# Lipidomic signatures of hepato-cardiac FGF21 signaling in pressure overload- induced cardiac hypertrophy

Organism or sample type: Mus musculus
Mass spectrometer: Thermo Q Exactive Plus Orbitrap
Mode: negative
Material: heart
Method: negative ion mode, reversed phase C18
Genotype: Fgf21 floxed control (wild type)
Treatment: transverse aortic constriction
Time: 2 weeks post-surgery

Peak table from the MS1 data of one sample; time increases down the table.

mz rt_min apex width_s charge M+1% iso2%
431.016 1.88 6.8e4 11 - - -
327.234 1.89 3.6e5 7 1 22 -
456.162 1.89 3.5e5 5 1 23 -
570.139 1.89 1.4e5 6 - - -
219.832 1.89 1.2e5 7 - - -
230.988 1.89 8.4e4 6 - - -
277.875 1.89 6.5e4 5 - - -
472.156 1.90 9.5e4 5 - - -
629.239 1.91 7.7e4 8 - - -
283.782 1.91 6.7e4 6 - - -
202.939 1.91 6.4e4 16 - - -
401.881 1.92 2.8e5 7 1 26 -
428.162 1.92 1.7e5 6 - - -
583.257 1.94 9.6e4 6 - - -
197.856 1.94 7.6e4 8 - - -
417.876 1.95 6.5e4 5 - - -
506.326 1.97 7.6e4 8 - - -
447.028 1.98 7.8e4 23 - - -
230.988 1.98 6.5e4 2 - - -
341.004 1.99 1.3e5 24 - - -
373.011 1.99 1.2e5 15 - - -
501.036 1.99 7.3e4 8 - - -
335.014 1.99 6.7e4 9 - - -
337.030 2.00 8.0e4 11 - - -
415.022 2.00 7.9e4 11 - - -
355.020 2.01 1.3e5 23 - - -
667.533 2.01 1.2e5 5 - - -
429.196 2.01 1.1e5 6 - - -
162.998 2.01 8.9e4 9 - - -
212.997 2.01 8.6e4 8 - - -
529.121 2.01 8.2e4 4 - - -
192.989 2.01 7.5e4 26 - - -
223.020 2.01 6.5e4 9 - - -
486.193 2.02 2.3e5 6 1 28 -
160.973 2.02 1.7e5 23 - - -
259.001 2.02 1.6e5 24 - - -
291.008 2.02 1.3e5 10 - - -
323.014 2.02 1.1e5 24 - - -
503.156 2.02 6.6e4 7 - - -
241.010 2.04 1.4e5 23 - - -
273.017 2.04 1.1e5 23 - - -
405.017 2.04 9.6e4 25 - - -
383.016 2.04 9.2e4 25 - - -
230.988 2.04 8.3e4 4 - - -
301.012 2.04 7.7e4 24 - - -
180.991 2.04 7.1e4 24 - - -
387.027 2.05 9.7e4 10 - - -
154.991 2.05 7.0e4 10 - - -
156.980 2.06 2.7e5 23 - - -
419.033 2.06 8.5e4 9 - - -
412.193 2.06 7.7e4 6 - - -
245.004 2.07 1.0e5 6 - - -
229.009 2.07 9.4e4 12 - - -
451.040 2.07 6.6e4 9 - - -
351.009 2.07 1.0e5 25 - - -
197.002 2.07 8.5e4 10 - - -
305.023 2.07 7.8e4 24 - - -
303.234 2.07 7.5e4 7 - - -
423.008 2.07 7.4e4 23 - - -
529.031 2.07 6.6e4 25 - - -
230.988 2.07 6.5e4 4 - - -
212.997 2.08 8.5e4 4 - - -
403.159 2.09 2.2e5 7 1 20 -
432.162 2.09 8.2e4 5 - - -
245.004 2.09 7.1e4 9 - - -
158.977 2.11 1.0e5 23 - - -
554.383 2.18 1.4e5 8 1 35 -
215.845 2.19 2.2e5 50 - - -
200.851 2.19 1.7e5 51 - - -
287.904 2.20 1.5e5 50 1 23 -
429.175 2.20 1.3e5 6 - - -
401.881 2.21 1.4e5 49 1 39 -
379.159 2.24 3.9e5 6 1 15 -
408.162 2.24 1.2e5 6 1 27 -
494.326 2.30 8.7e4 9 1 26 -
466.331 2.30 8.2e4 9 1 48 -
300.785 2.35 8.9e4 47 - - -
219.832 2.61 9.8e4 49 - - -
197.856 2.61 8.8e4 46 - - -
229.861 2.66 8.9e4 50 - - -
417.876 2.66 8.5e4 46 - - -
234.820 2.72 9.2e4 48 - - -
622.410 2.72 9.1e4 9 - - -
541.129 2.78 7.1e4 8 - - -
508.341 2.80 9.3e4 8 - - -
198.874 2.84 8.6e4 3 - - -
384.162 2.87 2.3e5 7 - - -
498.139 2.89 9.7e4 5 - - -
400.157 2.90 6.5e4 5 - - -
222.884 2.91 1.0e5 5 - - -
220.887 2.92 1.7e5 5 - - -
469.030 2.93 8.9e4 12 - - -
289.012 2.93 7.1e4 16 - - -
515.015 2.93 7.0e4 14 - - -
355.020 2.95 1.3e5 15 - - -
241.010 2.95 1.3e5 16 - - -
230.988 2.95 1.0e5 9 - - -
373.011 2.95 9.3e4 16 - - -
447.028 2.95 8.6e4 15 - - -
579.028 2.95 8.5e4 15 - - -
419.033 2.95 7.9e4 15 - - -
479.034 2.95 7.5e4 11 - - -
421.012 2.95 6.5e4 17 - - -
259.904 2.96 1.3e5 8 - - -
284.997 2.96 7.7e4 15 - - -
561.037 2.96 7.0e4 15 - - -
343.853 2.97 1.6e5 9 - - -
202.858 2.97 1.2e5 8 - - -
446.332 2.97 8.1e4 5 - - -
245.004 2.97 7.6e4 14 - - -
780.523 2.98 1.8e5 6 1 63 -
297.153 2.98 1.3e5 6 - - -
340.860 2.98 1.1e5 11 - - -
531.187 2.98 1.0e5 8 - - -
489.789 2.98 1.0e5 10 - - -
203.857 2.98 8.7e4 8 - - -
530.188 2.98 8.0e4 6 - - -
565.715 2.98 8.0e4 11 - - -
529.031 2.98 7.8e4 16 - - -
528.187 2.98 7.4e4 7 - - -
483.009 2.98 7.0e4 19 - - -
325.185 3.00 3.5e5 6 1 20 -
514.224 3.00 2.7e5 8 1 33 -
455.233 3.00 2.2e5 4 1 28 -
403.307 3.00 1.7e5 5 - - -
314.861 3.00 1.4e5 7 - - -
491.784 3.00 1.3e5 7 1 43 -
843.491 3.00 1.2e5 3 - - -
722.600 3.00 9.9e4 5 - - -
841.490 3.00 9.8e4 3 1 71 -
840.491 3.00 8.6e4 3 - - -
505.012 3.00 8.3e4 11 - - -
260.905 3.00 8.0e4 8 - - -
333.019 3.00 7.8e4 15 - - -
331.829 3.00 7.3e4 8 - - -
547.022 3.00 7.1e4 14 - - -
240.890 3.00 7.1e4 4 - - -
323.885 3.00 6.7e4 10 - - -
723.596 3.01 3.9e5 6 1 49 14
311.169 3.01 2.7e5 7 1 22 -
339.201 3.01 1.8e5 7 1 31 -
199.864 3.01 1.6e5 8 - - -
332.827 3.01 1.3e5 7 - - -
490.786 3.01 1.3e5 12 - - -
365.025 3.01 8.6e4 13 - - -
265.148 3.01 8.5e4 6 - - -
440.224 3.01 8.5e4 8 - - -
291.008 3.02 1.2e5 16 - - -
387.027 3.02 9.9e4 12 - - -
297.163 3.02 7.3e4 8 - - -
260.899 3.03 2.2e5 8 - - -
161.912 3.03 2.0e5 9 - - -
473.283 3.03 1.0e5 8 - - -
293.176 3.03 9.6e4 9 - - -
437.024 3.03 8.7e4 13 - - -
427.021 3.03 7.0e4 17 - - -
611.034 3.03 6.7e4 15 - - -
501.036 3.03 6.5e4 15 - - -
583.040 3.03 6.4e4 14 - - -
242.906 3.04 9.0e4 120 - - -
401.006 3.04 7.5e4 16 - - -
487.020 3.04 7.4e4 12 - - -
395.015 3.04 7.3e4 17 - - -
451.039 3.04 7.0e4 15 - - -
230.988 3.04 6.9e4 7 - - -
551.034 3.04 6.8e4 13 - - -
509.024 3.04 6.8e4 13 - - -
273.017 3.05 1.1e5 14 - - -
212.997 3.05 1.0e5 19 - - -
323.014 3.05 1.0e5 16 - - -
383.016 3.05 9.2e4 16 - - -
186.998 3.05 8.5e4 15 - - -
445.012 3.05 7.1e4 13 - - -
533.042 3.05 7.0e4 6 - - -
423.008 3.05 6.8e4 16 - - -
255.026 3.05 6.5e4 14 - - -
405.017 3.06 9.9e4 12 - - -
415.022 3.06 9.1e4 15 - - -
433.012 3.06 9.0e4 15 - - -
389.006 3.06 8.8e4 9 - - -
337.030 3.06 8.3e4 11 - - -
305.023 3.06 8.2e4 15 - - -
369.036 3.06 6.9e4 14 - - -
295.002 3.06 6.6e4 18 - - -
492.347 3.20 2.2e5 7 1 27 -
494.362 3.28 8.8e4 6 1 27 -
197.856 3.30 9.8e4 44 - - -
866.557 3.30 9.5e4 6 1 54 -
221.829 3.30 6.5e4 3 - - -
839.488 3.30 2.4e5 6 1 48 14
234.820 3.32 9.1e4 41 - - -
511.277 3.36 1.2e5 4 1 19 -
815.488 3.40 1.9e5 6 1 52 -
882.552 3.54 9.4e4 17 - - -
791.488 3.58 1.9e5 6 1 47 14
818.557 3.58 1.0e5 6 1 40 -
650.441 3.59 1.8e5 7 1 37 -
173.925 3.59 1.1e5 43 - - -
212.997 3.63 7.1e4 26 - - -
245.004 3.64 6.7e4 12 - - -
222.884 3.65 1.0e5 5 - - -
767.488 3.68 1.9e5 6 1 49 -
273.017 3.81 1.0e5 24 - - -
386.209 3.82 3.3e5 5 1 18 -
243.953 3.82 1.1e5 101 - - -
415.212 3.82 8.8e4 6 - - -
633.438 3.82 7.3e4 5 - - -
212.997 3.83 9.6e4 8 - - -
365.025 3.83 7.8e4 14 - - -
387.027 3.83 7.4e4 20 - - -
230.988 3.83 7.4e4 9 - - -
245.004 3.83 6.9e4 9 - - -
451.040 3.83 6.9e4 15 - - -
412.193 3.85 2.5e5 6 1 20 -
526.170 3.85 1.1e5 5 - - -
456.833 3.85 9.8e4 13 - - -
447.028 3.85 7.6e4 23 - - -
511.277 3.86 1.3e5 5 - - -
419.033 3.86 7.3e4 17 - - -
212.997 3.88 7.7e4 4 - - -
409.206 3.91 8.2e4 5 - - -
855.504 3.91 7.9e4 6 - - -
806.536 3.92 7.0e4 5 - - -
870.531 3.95 1.4e5 8 1 55 -
688.436 4.01 6.9e4 6 1 48 -
300.785 4.02 8.9e4 85 - - -
854.535 4.05 7.1e4 6 1 52 -
638.441 4.10 1.0e5 7 - - -
340.941 4.14 7.2e4 87 - - -
867.520 4.17 3.1e5 7 1 58 16
782.478 4.17 1.7e5 8 1 51 -
854.499 4.18 2.2e5 10 1 62 -
804.520 4.18 7.4e4 12 1 79 -
866.557 4.19 8.4e4 20 - - -
843.520 4.20 1.7e5 7 1 58 -
417.877 4.20 9.5e4 52 - - -
819.520 4.21 3.0e5 6 1 46 17
767.488 4.23 7.2e4 11 1 43 -
764.467 4.25 2.5e5 7 1 42 -
880.515 4.29 2.7e5 9 - - -
244.897 4.29 8.0e4 102 - - -
846.531 4.30 3.8e5 8 1 47 15
766.483 4.30 6.5e4 7 - - -
243.899 4.32 9.3e4 103 - - -
217.878 4.32 9.1e4 109 - - -
780.520 4.36 6.5e4 13 1 56 -
822.531 4.38 2.0e5 10 1 53 -
778.504 4.39 7.3e4 17 1 62 -
830.499 4.46 2.1e5 12 1 60 -
446.804 4.46 7.3e4 59 - - -
881.520 4.48 3.7e5 9 1 50 15
855.504 4.48 1.9e5 8 - - -
869.535 4.50 1.3e5 6 1 52 -
690.452 4.51 1.1e5 7 1 50 -
856.511 4.52 1.1e5 12 - - -
219.832 4.53 1.7e5 53 - - -
817.504 4.53 9.1e4 7 - - -
793.504 4.53 9.0e4 8 1 43 -
740.468 4.53 7.6e4 7 1 50 -
401.881 4.54 3.4e5 65 1 39 10
1021.476 4.54 9.1e4 8 1 73 -
190.858 4.54 8.9e4 112 - - -
245.004 4.54 6.8e4 13 - - -
283.782 4.55 1.1e5 39 - - -
758.478 4.56 1.2e5 7 1 39 -
277.875 4.56 1.1e5 65 - - -
821.591 4.58 1.0e5 7 1 44 -
717.473 4.58 8.9e4 7 1 36 -
795.520 4.59 1.4e5 8 1 48 -
772.515 4.60 1.1e5 9 1 41 -
806.499 4.65 8.1e4 11 1 55 -
761.546 4.66 2.3e5 6 1 43 16
806.536 4.67 1.7e5 25 1 50 -
230.987 4.71 6.7e4 11 - - -
840.541 4.72 7.7e4 7 - - -
324.895 4.72 7.1e4 51 - - -
227.907 4.75 8.2e4 33 - - -
359.846 4.76 1.4e5 36 - - -
832.551 4.76 8.2e4 16 - - -
212.997 4.76 8.0e4 27 - - -
322.798 4.77 7.7e4 62 - - -
938.593 4.78 2.3e5 7 1 58 -
332.827 4.78 1.9e5 35 - - -
349.817 4.78 9.4e4 54 - - -
932.425 4.78 8.7e4 7 - - -
473.283 4.78 7.5e4 7 - - -
185.002 4.78 7.4e4 39 - - -
334.824 4.78 7.4e4 32 - - -
1082.352 4.78 6.6e4 5 - - -
183.916 4.78 6.5e4 38 - - -
933.423 4.79 2.3e5 7 1 66 21
1071.492 4.79 1.0e5 8 1 66 -
884.419 4.79 6.9e4 7 1 70 -
415.002 4.79 6.4e4 7 - - -
799.534 4.80 3.2e5 9 1 36 -
860.546 4.80 1.5e5 8 1 53 -
183.855 4.80 1.1e5 8 - - -
243.914 4.80 7.8e4 36 - - -
581.044 4.80 7.1e4 15 - - -
385.011 4.80 6.9e4 66 - - -
212.910 4.81 3.5e5 135 - - -
301.956 4.81 2.1e5 16 - - -
308.998 4.81 1.0e5 61 - - -
762.509 4.81 9.9e4 14 1 63 -
268.986 4.81 8.0e4 48 - - -
744.492 4.81 7.6e4 22 - - -
248.999 4.81 6.7e4 48 - - -
216.846 4.82 1.1e5 23 - - -
230.988 4.82 8.3e4 8 - - -
287.904 4.83 2.4e5 64 - - -
204.989 4.83 7.4e4 59 - - -
997.476 4.83 6.9e4 7 1 62 -
898.562 4.84 3.2e5 7 1 56 22
743.488 4.84 1.6e5 23 - - -
507.029 4.84 6.7e4 13 - - -
212.997 4.86 1.0e5 7 - - -
894.567 4.86 7.3e4 8 1 65 -
734.478 4.87 8.4e4 6 - - -
245.004 4.89 8.9e4 13 - - -
409.312 4.90 3.0e5 6 1 34 -
212.997 4.90 1.0e5 10 - - -
834.531 4.91 2.7e5 7 1 58 -
358.848 4.91 9.2e4 38 - - -
874.562 4.92 2.3e5 8 1 50 -
229.861 4.94 1.6e5 51 - - -
971.460 4.94 9.3e4 7 1 56 -
230.988 4.94 7.2e4 6 - - -
244.917 4.94 6.6e4 56 - - -
249.978 4.94 6.5e4 5 - - -
795.519 4.97 1.6e5 7 1 50 -
589.032 4.97 6.5e4 47 - - -
745.505 4.99 7.4e4 7 1 49 -
856.551 5.00 2.1e5 7 1 47 -
722.499 5.00 1.0e5 7 - - -
284.997 5.00 7.9e4 51 - - -
972.478 5.02 1.0e5 8 - - -
938.524 5.02 9.3e4 8 1 50 -
973.476 5.03 1.8e5 7 1 54 -
245.004 5.03 7.2e4 7 - - -
785.524 5.04 1.1e5 7 1 63 -
274.996 5.04 8.2e4 26 - - -
283.001 5.05 1.3e5 57 - - -
230.988 5.05 8.9e4 29 - - -
764.525 5.05 8.1e4 10 - - -
894.480 5.05 7.9e4 6 1 55 -
685.520 5.05 7.6e4 4 - - -
347.014 5.05 6.5e4 23 - - -
314.861 5.06 1.3e5 21 - - -
162.998 5.06 1.2e5 43 - - -
821.535 5.07 1.6e5 6 - - -
235.000 5.07 1.1e5 49 - - -
772.494 5.08 1.7e5 8 1 46 -
218.988 5.08 1.7e5 87 - - -
305.003 5.08 7.6e4 62 - - -
625.050 5.08 7.5e4 45 - - -
716.467 5.09 1.2e5 18 1 48 -
249.016 5.09 6.5e4 43 - - -
749.546 5.10 2.3e5 7 1 42 -
788.524 5.10 8.8e4 22 - - -
341.858 5.11 2.9e5 36 - - -
804.499 5.11 1.9e5 8 1 60 -
298.866 5.11 7.9e4 20 - - -
778.504 5.11 7.3e4 8 - - -
908.539 5.12 2.0e5 8 - - -
914.593 5.12 7.7e4 7 1 56 -
341.004 5.13 1.5e5 61 - - -
343.853 5.13 1.3e5 22 - - -
901.571 5.13 1.1e5 7 - - -
820.515 5.13 7.5e4 6 - - -
315.008 5.13 7.1e4 39 - - -
907.536 5.15 3.3e5 8 - - -
209.004 5.15 1.2e5 39 - - -
222.884 5.15 1.1e5 4 - - -
704.467 5.15 7.8e4 7 - - -
858.567 5.17 1.8e5 11 1 47 -
331.829 5.18 8.0e4 28 - - -
871.445 5.18 7.3e4 7 - - -
997.476 5.19 1.7e5 13 1 68 -
962.523 5.19 9.3e4 10 - - -
279.006 5.19 7.1e4 96 - - -
200.119 5.20 1.3e5 279 - - -
197.002 5.20 1.1e5 106 - - -
212.997 5.20 1.0e5 12 - - -
996.477 5.20 9.7e4 12 - - -
746.478 5.20 9.3e4 6 - - -
392.839 5.20 6.6e4 35 - - -
445.032 5.20 6.5e4 43 - - -
169.007 5.20 6.4e4 45 - - -
786.530 5.22 6.8e4 9 - - -
806.499 5.23 2.6e5 10 1 68 15
786.509 5.23 2.0e5 6 1 45 29
276.992 5.23 9.6e4 42 - - -
908.583 5.24 3.1e5 7 1 56 26
731.488 5.24 1.0e5 8 1 56 -
367.020 5.24 7.9e4 40 - - -
417.001 5.24 6.9e4 15 - - -
307.002 5.25 6.7e4 52 - - -
748.514 5.27 1.4e5 12 - - -
916.573 5.27 7.7e4 5 - - -
960.443 5.28 8.0e4 4 - - -
